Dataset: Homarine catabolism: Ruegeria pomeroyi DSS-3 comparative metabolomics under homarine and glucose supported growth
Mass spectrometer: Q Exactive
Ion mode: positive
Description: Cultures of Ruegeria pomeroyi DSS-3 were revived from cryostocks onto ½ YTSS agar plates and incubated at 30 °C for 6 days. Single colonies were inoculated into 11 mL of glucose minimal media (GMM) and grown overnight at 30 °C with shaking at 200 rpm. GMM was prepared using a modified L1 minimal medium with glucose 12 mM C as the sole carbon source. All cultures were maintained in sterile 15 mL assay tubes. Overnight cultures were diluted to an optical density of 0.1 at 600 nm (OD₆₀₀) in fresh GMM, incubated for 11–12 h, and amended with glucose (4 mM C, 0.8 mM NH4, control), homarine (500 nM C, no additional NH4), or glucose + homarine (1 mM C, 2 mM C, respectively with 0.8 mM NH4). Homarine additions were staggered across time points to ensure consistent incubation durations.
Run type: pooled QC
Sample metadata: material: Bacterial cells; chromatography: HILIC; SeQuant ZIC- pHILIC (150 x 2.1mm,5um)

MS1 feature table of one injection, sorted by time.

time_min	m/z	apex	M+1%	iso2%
2.24	101.1159	1.8e4	-	-
2.24	79.0424	1.8e4	-	-
2.24	188.0320	1.8e4	-	-
2.25	170.1177	9.1e4	-	-
2.25	188.1283	6.1e4	-	-
2.25	314.1855	5.5e4	-	-
2.25	193.0949	3.7e4	-	-
2.25	144.1021	2.5e4	-	-
2.25	198.1127	1.9e4	-	-
2.25	280.1542	1.7e4	-	-
2.27	180.0445	4.1e4	-	-
2.27	124.1123	2.3e4	-	-
2.27	154.0445	1.9e4	-	-
2.27	152.0820	1.8e4	-	-
2.27	189.1235	1.6e4	-	-
2.29	166.0646	3.8e4	-	-
2.29	189.0734	1.6e4	-	-
2.30	105.0452	5.8e4	-	-
2.30	139.0504	4.0e4	-	-
2.30	122.0066	1.8e4	-	-
2.30	210.1108	1.6e4	-	-
2.32	127.0729	7.5e4	-	-
2.32	165.0676	3.3e4	-	-
2.34	97.9919	3.6e4	-	-
2.34	156.1133	1.7e4	-	-
2.35	225.2075	1.2e5	-	-
2.35	94.0456	7.4e4	-	-
2.37	106.0867	1.2e5	-	-
2.37	144.9275	6.5e4	-	-
2.37	212.0329	2.4e4	-	-
2.40	157.1701	5.3e4	-	-
2.40	298.0969	4.3e4	-	-
2.40	445.1652	2.5e4	-	-
2.42	166.0464	1.6e4	-	-
2.43	355.3685	2.6e4	-	-
2.43	141.0510	2.5e4	-	-
2.43	186.2218	1.9e4	-	-
2.43	256.0592	1.9e4	-	-
2.45	141.1387	1.6e4	-	-
2.48	125.0381	2.8e4	-	-
2.48	114.5587	2.1e4	-	-
2.48	60.0674	1.8e4	-	-
2.48	60.0816	1.6e4	-	-
2.50	96.0449	7.9e4	-	-
2.50	133.0636	2.9e4	-	-
2.51	80.0502	7.2e4	-	-
2.51	166.0500	2.4e4	-	-
2.51	140.9592	1.9e4	-	-
2.55	222.1126	2.1e4	-	-
2.58	122.5474	2.0e4	-	-
2.58	242.1582	1.7e4	-	-
2.59	122.0603	1.7e4	-	-
2.63	278.9033	2.8e4	-	-
2.63	360.3239	1.9e4	-	-
2.67	183.1017	1.6e4	-	-
2.72	151.0916	2.0e4	-	-
2.72	226.2108	1.8e4	-	-
2.75	170.9700	2.4e4	-	-
2.75	214.1438	1.8e4	-	-
2.78	151.0975	1.2e5	-	-
2.78	125.0824	1.2e5	-	-
2.78	136.0871	1.2e5	-	-
2.78	167.0929	9.9e4	-	-
2.78	109.0764	8.3e4	-	-
2.78	128.0821	7.3e4	-	-
2.78	156.0770	6.6e4	-	-
2.78	152.0819	6.1e4	-	-
2.78	170.0926	5.9e4	-	-
2.78	153.0771	5.4e4	-	-
2.78	169.1086	5.4e4	-	-
2.78	126.1029	4.4e4	-	-
2.78	209.1026	4.2e4	-	-
2.78	168.1133	4.1e4	-	-
2.78	175.0975	3.9e4	-	-
2.78	150.1027	3.9e4	-	-
2.78	142.0976	3.8e4	-	-
2.78	195.0880	3.7e4	-	-
2.78	142.0612	3.6e4	-	-
2.78	108.0561	3.6e4	-	-
2.78	139.0615	2.9e4	-	-
2.78	127.0504	2.5e4	-	-
2.78	144.0769	2.4e4	-	-
2.78	137.0711	2.3e4	-	-
2.78	129.1025	2.0e4	-	-
2.78	116.0822	1.8e4	-	-
2.78	121.0763	1.7e4	-	-
2.88	367.0941	1.9e4	-	-
2.90	105.0452	6.1e4	-	-
2.91	284.1705	3.4e4	-	-
2.91	148.0952	1.6e4	-	-
2.93	151.1231	1.7e4	-	-
2.94	69.0455	5.6e4	-	-
2.94	95.0444	1.6e4	-	-
2.96	267.1440	2.5e4	-	-
2.96	275.1037	2.4e4	-	-
2.98	139.0504	3.8e4	-	-
2.98	280.1654	2.1e4	-	-
2.98	221.1367	1.7e4	-	-
2.98	131.1626	1.6e4	-	-
2.99	227.1636	1.7e4	-	-
3.04	236.0730	3.9e4	-	-
3.06	122.0716	9.4e4	-	-
3.06	137.0823	9.3e4	-	-
3.06	136.0870	5.7e4	-	-
3.06	154.0976	5.5e4	-	-
3.06	149.0823	3.6e4	-	-
3.06	169.1085	3.4e4	-	-
3.06	170.0926	3.4e4	-	-
3.06	141.0771	3.4e4	-	-
3.06	131.0816	3.0e4	-	-
3.06	168.1133	2.9e4	-	-
3.06	123.0667	2.9e4	-	-
3.06	166.0976	2.8e4	-	-
3.06	108.0562	2.4e4	-	-
3.06	175.0972	1.9e4	-	-
3.06	142.0612	1.9e4	-	-
3.06	139.0616	1.6e4	-	-
3.07	131.0755	5.4e4	-	-
3.07	342.2025	2.0e4	-	-
3.07	305.1073	1.8e4	-	-
3.09	216.0663	7.3e4	-	-
3.09	133.0636	2.7e4	-	-
3.09	144.0656	2.7e4	-	-
3.09	168.0962	2.2e4	-	-
3.10	191.0133	2.6e4	-	-
3.10	396.9164	2.0e4	-	-
3.14	153.0574	1.8e4	-	-
3.15	60.0582	8.2e4	-	-
3.15	250.1782	2.0e4	-	-
3.15	212.1647	1.6e4	-	-
3.22	102.0343	1.6e4	-	-
3.25	139.0504	3.7e4	-	-
3.25	383.2178	1.7e4	-	-
3.26	225.1964	2.0e4	-	-
3.28	114.5587	1.6e4	-	-
3.30	60.0674	1.9e4	-	-
3.30	469.9384	1.7e4	-	-
3.35	228.2324	5.4e4	-	-
3.35	681.4836	1.7e4	-	-
3.38	188.9578	6.0e4	-	-
3.38	187.1443	1.6e4	-	-
3.41	133.0636	2.8e4	-	-
3.43	127.0738	5.2e4	-	-
3.46	337.3296	1.6e4	-	-
3.47	154.0976	1.3e5	-	-
3.47	126.0665	1.3e5	-	-
3.47	85.0767	1.2e5	-	-
3.47	103.0871	1.2e5	-	-
3.47	128.0821	1.2e5	-	-
3.47	114.0666	1.2e5	-	-
3.47	117.0662	1.1e5	-	-
3.47	136.0871	1.1e5	-	-
3.47	156.0770	1.1e5	-	-
3.47	127.0868	1.0e5	-	-
3.47	89.0716	1.0e5	-	-
3.47	115.0870	8.8e4	-	-
3.47	152.0820	8.6e4	-	-
3.47	116.0822	7.7e4	-	-
3.47	145.0973	7.6e4	-	-
3.47	100.0511	6.4e4	-	-
3.47	126.1029	6.0e4	-	-
3.47	130.0614	5.9e4	-	-
3.47	166.0976	5.5e4	-	-
3.47	142.0612	5.2e4	-	-
3.47	143.0816	4.7e4	-	-
3.47	100.0874	4.3e4	-	-
3.47	150.1027	3.9e4	-	-
3.47	103.0507	3.7e4	-	-
3.47	195.0880	3.7e4	-	-
3.47	108.0561	3.5e4	-	-
3.47	169.0722	3.3e4	-	-
3.47	209.1032	3.1e4	-	-
3.47	139.0866	2.9e4	-	-
3.47	132.0770	2.6e4	-	-
3.47	118.0620	2.3e4	-	-
3.47	84.0451	2.2e4	-	-
3.47	72.0452	2.2e4	-	-
3.47	154.0603	1.9e4	-	-
3.47	117.1026	1.9e4	-	-
3.47	204.1235	1.8e4	-	-
3.47	127.0504	1.7e4	-	-
3.52	106.0867	1.0e5	-	-
3.52	190.9574	6.1e4	-	-
3.52	183.1018	2.1e4	-	-
3.52	335.1579	1.7e4	-	-
3.54	424.3635	2.1e4	-	-
3.57	360.3238	1.9e4	-	-
3.57	147.0554	1.6e4	-	-
3.59	152.0676	2.8e4	-	-
3.63	139.0504	3.5e4	-	-
3.63	168.0657	2.3e4	-	-
3.65	134.0602	3.5e4	-	-
3.65	121.0400	2.4e4	-	-
3.68	152.0707	1.3e5	-	-
3.68	172.0910	6.4e4	-	-
3.70	154.0803	4.7e4	-	-
3.70	173.1002	2.1e4	-	-
3.71	380.3371	2.1e4	-	-
3.71	111.0808	1.9e4	-	-
3.71	94.0531	1.7e4	-	-
